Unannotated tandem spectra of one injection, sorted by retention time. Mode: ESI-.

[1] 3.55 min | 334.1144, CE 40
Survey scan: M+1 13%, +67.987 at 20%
301.0086 (81) 300.9732 (100) 266.0936 (56) 112.0404 (93)

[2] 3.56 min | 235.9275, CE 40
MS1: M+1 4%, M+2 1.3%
217.0897 (100) 162.8942 (12) 152.9996 (13) 148.1244 (11) 148.0650 (11) 132.9905 (11) 120.9969 (46) 115.0036 (35) 99.9853 (12)

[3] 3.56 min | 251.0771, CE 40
218.2562 (74) 194.9268 (23) 183.0267 (100) 180.9494 (18) 146.0976 (16) 137.0226 (25) 121.0272 (34) 59.0131 (25)

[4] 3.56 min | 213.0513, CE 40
213.0550 (66) 150.9159 (55) 114.0561 (37) 111.0201 (100) 87.0081 (59) 65.9284 (43)

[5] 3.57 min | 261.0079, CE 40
261.0103 (97) 216.8253 (61) 214.9279 (100) 181.0515 (98) 154.8588 (43) 135.0448 (54) 68.0378 (51)

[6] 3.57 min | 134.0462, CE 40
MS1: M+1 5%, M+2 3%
134.0471 (100) 107.0362 (77) 104.2415 (53) 102.3842 (56) 100.5333 (48) 77.8413 (51) 71.8596 (59) 62.6587 (51) 62.3739 (58)

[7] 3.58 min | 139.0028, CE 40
114.2605 (63) 109.1622 (64) 107.5621 (71) 91.2017 (72) 63.9175 (73) 62.3986 (100)

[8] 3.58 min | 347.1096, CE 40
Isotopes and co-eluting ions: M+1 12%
347.1098 (100) 304.7187 (11) 172.0623 (22) 109.0765 (11) 70.0293 (11)

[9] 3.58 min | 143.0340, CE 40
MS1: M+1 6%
124.8580 (66) 95.2387 (55) 78.1547 (53) 62.3738 (100)

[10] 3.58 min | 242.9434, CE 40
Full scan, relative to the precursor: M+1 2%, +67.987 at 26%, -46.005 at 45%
216.9350 (32) 174.9554 (100) 158.8935 (4) 146.9602 (77) 122.0624 (3) 118.9668 (16) 96.9277 (3) 71.0993 (3)

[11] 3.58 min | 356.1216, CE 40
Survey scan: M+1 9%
301.0106 (20) 300.9771 (34) 213.9532 (17) 94.0856 (14) 89.0232 (100)

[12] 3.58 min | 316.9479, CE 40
300.9951 (35) 214.1287 (17) 214.1039 (100) 180.9731 (11) 167.1213 (7) 133.0509 (13) 112.9846 (59) 50.9104 (7)

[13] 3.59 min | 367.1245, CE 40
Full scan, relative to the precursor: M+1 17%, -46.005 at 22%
367.1296 (28) 301.0021 (38) 214.0458 (57) 214.0192 (100) 85.9415 (11)

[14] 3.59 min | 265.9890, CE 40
219.9855 (5) 219.8485 (11) 150.0412 (20) 134.0462 (100) 133.0156 (4) 107.0359 (5)

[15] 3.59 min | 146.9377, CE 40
94.9629 (79) 74.7367 (78) 60.8692 (100) 60.4852 (100)

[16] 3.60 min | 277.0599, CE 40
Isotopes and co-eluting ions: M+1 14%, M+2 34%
249.0270 (33) 218.0607 (100) 218.0348 (38) 187.0252 (34) 94.9675 (19) 51.9123 (22)

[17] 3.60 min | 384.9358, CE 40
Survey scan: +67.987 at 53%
300.9990 (43) 216.5665 (24) 216.5416 (100) 112.9855 (15) 95.5509 (15) 89.5620 (14) 70.7024 (15) 69.5734 (14) 67.6843 (14) 62.3810 (22)

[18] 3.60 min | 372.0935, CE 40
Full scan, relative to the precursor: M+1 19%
300.9877 (100) 214.8975 (69) 214.8595 (71) 214.8431 (96) 214.8029 (57) 127.0877 (51)

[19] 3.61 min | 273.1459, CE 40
221.5006 (100) 216.5709 (30) 216.5577 (37) 176.8994 (33) 152.1660 (34) 121.8138 (30)

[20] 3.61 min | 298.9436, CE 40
298.9472 (61) 252.8973 (16) 217.6649 (100) 147.6603 (15) 62.3689 (13) 50.6327 (12)

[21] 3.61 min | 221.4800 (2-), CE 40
300.9985 (29) 213.8080 (100) 213.7835 (10) 206.0243 (16) 193.9306 (9) 192.9285 (42) 174.9200 (26) 158.9257 (7) 101.0245 (9) 62.4296 (15)

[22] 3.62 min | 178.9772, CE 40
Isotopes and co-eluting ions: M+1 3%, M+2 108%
178.9796 (33) 150.9532 (8) 134.9870 (100) 92.9957 (4) 90.9970 (36) 89.0243 (4) 71.0134 (4) 59.0132 (4)

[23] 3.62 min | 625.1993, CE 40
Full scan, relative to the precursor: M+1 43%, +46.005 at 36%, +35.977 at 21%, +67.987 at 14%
583.3243 (69) 300.9807 (100) 114.0874 (57) 72.0656 (56)

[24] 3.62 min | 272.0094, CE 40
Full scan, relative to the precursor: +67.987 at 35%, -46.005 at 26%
245.1470 (25) 226.0064 (68) 219.8082 (100) 81.9246 (24)

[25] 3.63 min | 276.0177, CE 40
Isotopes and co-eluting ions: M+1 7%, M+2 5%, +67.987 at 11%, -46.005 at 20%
248.0231 (65) 232.0302 (16) 230.0157 (19) 216.2679 (62) 204.0353 (15) 186.0217 (100) 181.8990 (9) 130.0877 (8) 103.9198 (13) 102.9485 (20)

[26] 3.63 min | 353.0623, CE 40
300.9791 (70) 295.1052 (100) 143.9303 (50) 103.8988 (43) 59.0809 (38)

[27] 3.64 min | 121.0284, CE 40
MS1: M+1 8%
121.0284 (100) 88.8804 (5) 86.6967 (6) 62.3887 (8)

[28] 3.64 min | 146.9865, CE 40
132.0889 (58) 108.7504 (55) 84.6290 (67) 78.2392 (56) 62.3930 (100) 58.2166 (60) 56.5551 (63) 54.8490 (62) 51.4427 (48)

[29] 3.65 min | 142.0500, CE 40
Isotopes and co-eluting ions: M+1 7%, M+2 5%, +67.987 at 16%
112.6197 (63) 62.3833 (100) 61.0550 (47) 58.1693 (46)

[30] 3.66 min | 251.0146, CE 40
215.8871 (100) 215.8608 (49) 202.0316 (16) 194.9262 (28) 183.0268 (88) 164.8506 (15) 137.0221 (41) 79.9802 (14) 75.0272 (15) 59.0128 (20)

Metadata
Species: Triticum aestivum
Mass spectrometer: Thermo Q Exactive HF-X Orbitrap
Preparation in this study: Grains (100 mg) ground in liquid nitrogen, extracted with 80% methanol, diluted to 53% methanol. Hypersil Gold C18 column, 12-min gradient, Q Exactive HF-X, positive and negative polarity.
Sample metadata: strain: Zhengmai 7698; extract: 80% methanol; material: grain; method: negative polarity, C18; chromatography: Reversed phase; Thermo Hypersil GOLD C18 (100 x 2.1mm, 1.9um)
Study: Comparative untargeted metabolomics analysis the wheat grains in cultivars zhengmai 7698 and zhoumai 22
